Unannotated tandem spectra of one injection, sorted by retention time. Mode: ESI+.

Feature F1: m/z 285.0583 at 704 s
strong (>30%): 173.092 175.113 185.100 199.114 227.138 241.158 242.059 270.063 271.056
medium (5-30%): 145.095 183.119 201.123 211.110 267.176

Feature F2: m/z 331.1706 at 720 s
strong (>30%): 67.054 107.085 207.100 245.116
medium (5-30%): 79.055 81.068 91.054 95.083 189.091 205.084 231.102 232.110 259.129 313.173

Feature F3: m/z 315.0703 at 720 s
strong (>30%): 300.063
medium (5-30%): 301.070
weak (<5%): 167.998 205.092

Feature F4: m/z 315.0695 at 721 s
strong (>30%): 300.063
medium (5-30%): 168.007 301.066
weak (<5%): 302.064

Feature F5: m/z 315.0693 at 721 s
strong (>30%): 300.063
medium (5-30%): 301.066
weak (<5%): 168.005

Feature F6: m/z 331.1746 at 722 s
strong (>30%): 67.054 79.054 107.084 207.101
medium (5-30%): 81.069 91.054 95.083 125.097 187.081 189.091 205.086 231.099 241.194 245.118

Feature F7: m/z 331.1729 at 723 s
strong (>30%): 67.054 107.086 207.101
medium (5-30%): 79.055 81.069 91.055 95.084 108.090 125.095 189.093 231.099 232.102 241.195 269.190

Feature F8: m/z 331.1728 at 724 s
strong (>30%): 67.054 79.053 107.086 207.100
medium (5-30%): 81.069 91.056 95.085 105.072 189.091 213.124 229.155 231.101 241.192 269.191

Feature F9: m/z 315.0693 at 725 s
strong (>30%): 300.063
medium (5-30%): 301.066
weak (<5%): 168.005

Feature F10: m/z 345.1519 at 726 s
strong (>30%): 327.158
medium (5-30%): 95.085 159.081 160.092 163.041 189.088 199.127 208.096 227.103 231.102 253.155 281.164 328.161 329.162

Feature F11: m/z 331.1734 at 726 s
strong (>30%): 67.054 79.053 107.086 207.102
medium (5-30%): 81.069 91.055 95.085 108.090 125.097 159.079 161.095 189.091 231.103 232.107

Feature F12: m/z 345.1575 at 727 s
strong (>30%): 327.160
medium (5-30%): 95.088 159.078 186.116 199.108 215.151 281.150 328.163 329.169
weak (<5%): 171.095 213.139 214.175 247.146 299.154

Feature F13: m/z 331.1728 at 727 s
strong (>30%): 67.054 79.054 107.085 207.102
medium (5-30%): 81.069 91.054 95.086 105.070 125.096 159.080 187.075 189.092 231.101 232.108

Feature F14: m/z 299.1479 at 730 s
strong (>30%): 145.063 160.088 188.088 192.078
medium (5-30%): 159.083 161.093 171.079 176.086 187.082 189.085 205.104 211.118 239.134 241.127

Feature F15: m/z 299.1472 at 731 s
strong (>30%): 160.088 188.083 192.077
medium (5-30%): 143.088 145.065 159.082 161.094 171.080 173.092 187.077 189.085 215.139 231.104 241.122

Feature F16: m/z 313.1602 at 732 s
strong (>30%): 300.062
medium (5-30%): 107.082 145.061 147.082 159.081 173.113 191.069 203.065 205.086 215.142 257.139 258.145 259.134 297.177

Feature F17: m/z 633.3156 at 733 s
strong (>30%): 299.163
medium (5-30%): 255.175 300.168 317.175 318.176
weak (<5%): 259.137 301.176

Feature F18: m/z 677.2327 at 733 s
strong (>30%): 517.119 518.120 535.111 659.249 660.246
medium (5-30%): 218.141 535.182 536.135 565.085 641.240 660.305 661.267

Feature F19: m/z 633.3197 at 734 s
strong (>30%): 299.165
medium (5-30%): 255.171 259.134 300.168 317.176 318.179

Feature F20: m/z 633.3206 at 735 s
strong (>30%): 299.164
medium (5-30%): 255.176 259.133 300.169 317.173 318.182

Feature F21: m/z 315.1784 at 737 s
strong (>30%): 159.078 171.078 199.110 213.126 215.142 241.123 259.131 299.162 300.064
medium (5-30%): 173.095 191.069 201.092 203.072 255.173

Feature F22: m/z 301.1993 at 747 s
strong (>30%): 161.098 175.108 215.143 283.205
medium (5-30%): 147.079 171.081 185.094 187.114 199.114 201.128 213.126 227.141 241.160 284.207

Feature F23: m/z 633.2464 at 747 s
strong (>30%): 491.134 492.136
medium (5-30%): 283.205 331.085 491.271 493.144 505.164 519.171 521.141 615.257 616.251
weak (<5%): 332.083 503.130 506.147

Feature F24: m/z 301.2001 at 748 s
strong (>30%): 215.146 227.144 283.205
medium (5-30%): 147.079 161.096 171.077 173.096 175.107 199.108 201.124 213.126 228.149 241.160 284.208

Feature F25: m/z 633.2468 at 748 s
strong (>30%): 491.134
medium (5-30%): 283.204 331.083 492.132 493.179 521.145 615.240 616.265
weak (<5%): 489.127 493.092 503.151 505.159 522.239 591.839

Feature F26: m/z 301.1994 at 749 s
strong (>30%): 227.140 283.205
medium (5-30%): 147.081 159.082 161.094 173.103 175.113 185.097 187.110 197.128 199.115 215.145 241.155 284.207

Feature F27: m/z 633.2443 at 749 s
strong (>30%): 491.133
medium (5-30%): 283.205 331.078 492.135 493.127 503.137 505.150 521.158 615.260 616.270
weak (<5%): 332.143 533.255

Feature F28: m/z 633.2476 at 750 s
strong (>30%): 491.135 492.134
medium (5-30%): 325.067 331.086 332.089 437.385 493.147 493.203 503.121 521.137 522.141 615.255 616.255 617.293

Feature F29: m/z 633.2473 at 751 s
strong (>30%): 491.130 492.133 615.254
medium (5-30%): 161.051 331.082 449.098 491.267 505.150 521.145 531.159 547.203 547.295 616.266

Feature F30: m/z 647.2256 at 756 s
strong (>30%): 487.098 505.113 629.252
medium (5-30%): 283.215 313.181 488.122 488.279 506.099 516.046 517.103 555.213 611.231 612.212 630.245

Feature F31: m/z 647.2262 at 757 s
strong (>30%): 487.101 487.180 488.106 505.111 611.225 629.229 630.233
medium (5-30%): 121.037 283.202 313.183 461.089 506.119 517.102 612.252

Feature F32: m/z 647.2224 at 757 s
strong (>30%): 487.105 488.103 505.117 629.231 630.237
medium (5-30%): 313.174 501.106 506.101 506.185 519.145 561.164 611.223 612.221 612.279

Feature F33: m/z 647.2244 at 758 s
strong (>30%): 487.101 505.117 629.241 630.242
medium (5-30%): 313.182 488.111 489.107 501.118 506.112 517.114 536.173 611.232 612.230 631.264

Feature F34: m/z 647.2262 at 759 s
strong (>30%): 487.105 505.109 611.225 629.254 630.245
medium (5-30%): 301.204 487.230 488.101 489.129 501.112 506.095 595.352 612.218 631.234

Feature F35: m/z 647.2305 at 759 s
strong (>30%): 487.099 629.230 630.230
medium (5-30%): 488.112 489.120 505.110 506.119 535.111 536.128 577.080 593.366 611.239 612.232 631.236

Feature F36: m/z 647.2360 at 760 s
strong (>30%): 629.238 647.244
medium (5-30%): 269.198 408.272 487.109 488.101 488.188 505.110 506.124 611.226 612.238 629.341 630.242 631.253

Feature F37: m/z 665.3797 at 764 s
strong (>30%): 191.069 205.086 259.133 315.194
medium (5-30%): 192.072 203.070 206.091 215.144 219.099 231.099 260.139 297.184 316.201
weak (<5%): 271.203

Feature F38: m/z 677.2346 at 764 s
strong (>30%): 517.114 659.251 660.252
medium (5-30%): 151.037 518.110 518.180 531.118 535.121 547.111 565.120 641.245 642.236 642.288 661.266

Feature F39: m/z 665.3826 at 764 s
strong (>30%): 191.068 205.086 259.135 315.195
medium (5-30%): 192.074 203.069 206.094 219.100 231.099 245.113 260.138 297.181 316.200 611.373

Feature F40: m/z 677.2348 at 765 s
strong (>30%): 517.113 535.120 659.248 660.257
medium (5-30%): 518.111 536.128 537.124 547.114 565.112 641.236 642.232 661.251
weak (<5%): 151.040 549.134

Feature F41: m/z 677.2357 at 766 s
strong (>30%): 517.109 535.125 659.247 660.258
medium (5-30%): 518.119 536.132 641.237 642.246 661.267
weak (<5%): 331.084 519.123 531.118 547.117 565.135

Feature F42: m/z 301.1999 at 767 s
strong (>30%): 147.081 159.078 161.095 175.111 191.108 215.143 227.142
medium (5-30%): 133.066 173.094 185.096 189.091 209.132 216.145 283.211

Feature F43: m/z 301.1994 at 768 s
strong (>30%): 159.081 161.095 175.112 215.144 227.144
medium (5-30%): 133.064 147.080 173.095 185.096 189.092 191.105 201.126 209.131 216.145

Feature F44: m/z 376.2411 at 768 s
strong (>30%): 209.131 292.203 293.186 302.185
medium (5-30%): 85.076 125.085 218.127 275.167 293.253 303.190 344.218 358.241

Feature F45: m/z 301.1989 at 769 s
strong (>30%): 147.080 161.096 175.112 215.144 227.143
medium (5-30%): 159.082 162.099 173.096 185.094 189.092 191.106 209.132 216.146 283.207

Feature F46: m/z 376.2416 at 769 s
strong (>30%): 209.129 292.201 293.190 302.188
medium (5-30%): 161.091 210.108 210.153 218.134 219.119 274.195 275.179 294.193 303.188 358.248

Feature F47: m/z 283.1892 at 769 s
strong (>30%): 185.095 213.125 227.141 241.158
medium (5-30%): 69.070 171.080 199.114 212.116 214.132 225.128 227.204 228.143 239.147 240.152

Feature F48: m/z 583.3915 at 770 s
strong (>30%): 109.100 565.403 566.409
medium (5-30%): 175.111 203.140 215.143 283.206 455.295 509.341 510.343 527.357 567.406
weak (<5%): 227.144 456.296

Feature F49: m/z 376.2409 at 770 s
strong (>30%): 209.127 292.204 293.186 302.185
medium (5-30%): 210.120 218.134 275.175 294.189 303.192 358.251 359.257
weak (<5%): 124.057 126.061 208.138

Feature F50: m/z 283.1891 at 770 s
strong (>30%): 171.081 185.097 227.144 241.163
medium (5-30%): 173.097 175.114 187.113 199.109 201.128 213.127 215.144 225.126 228.148 242.158

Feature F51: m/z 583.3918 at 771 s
strong (>30%): 565.402 566.407
medium (5-30%): 109.102 175.110 229.160 283.206 456.291 509.344 510.339 527.342 567.413
weak (<5%): 203.140 269.188 455.297

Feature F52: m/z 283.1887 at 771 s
strong (>30%): 185.094 213.131 227.144 228.146 241.158
medium (5-30%): 159.083 171.077 172.086 173.106 187.111 199.116 214.134 225.137 242.166

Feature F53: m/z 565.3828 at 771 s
strong (>30%): 109.100 175.108 269.201 283.219 293.189 295.208 455.298 509.365 509.460 510.327
medium (5-30%): 229.161 397.243 453.274 547.395

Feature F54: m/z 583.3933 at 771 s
strong (>30%): 565.405 566.408
medium (5-30%): 109.101 175.111 203.145 229.156 283.205 455.294 509.336 510.350 567.416
weak (<5%): 215.142 227.144 527.346

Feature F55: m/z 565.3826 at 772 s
strong (>30%): 109.104 175.109 293.193 509.345
medium (5-30%): 81.070 225.138 231.175 283.206 290.946 349.255 413.240 455.276 483.329 510.339

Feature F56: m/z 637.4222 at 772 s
strong (>30%): 215.143 245.154 271.203 283.205 301.215 565.402
medium (5-30%): 109.102 175.112 189.091 284.208 302.218 509.337 566.403 583.412

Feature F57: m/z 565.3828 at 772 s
strong (>30%): 109.102 293.184 293.222 455.316 509.336 510.349
medium (5-30%): 175.115 215.151 227.140 229.161 269.201 283.207 496.380 511.294

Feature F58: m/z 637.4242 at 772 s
strong (>30%): 215.141 245.154 271.206 283.205 301.216 565.402
medium (5-30%): 109.099 175.110 189.091 273.221 284.208 302.220 566.406 583.413

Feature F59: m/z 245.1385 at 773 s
strong (>30%): 185.094 209.130 227.145
medium (5-30%): 155.084 157.061 157.101 159.079 171.083 173.096 198.105 199.112 212.120 213.119 228.149

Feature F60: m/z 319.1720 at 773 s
strong (>30%): 301.179
medium (5-30%): 189.083 189.124 215.130 217.086 217.127 231.099 257.196 302.184
weak (<5%): 70.071 175.074 193.099 233.119 243.131

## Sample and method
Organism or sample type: Eremophila rugosa
Instrument: micrOTOF-Q II
Phylogenetic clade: h14
Setting: eremean
Material: leaf extract
Study: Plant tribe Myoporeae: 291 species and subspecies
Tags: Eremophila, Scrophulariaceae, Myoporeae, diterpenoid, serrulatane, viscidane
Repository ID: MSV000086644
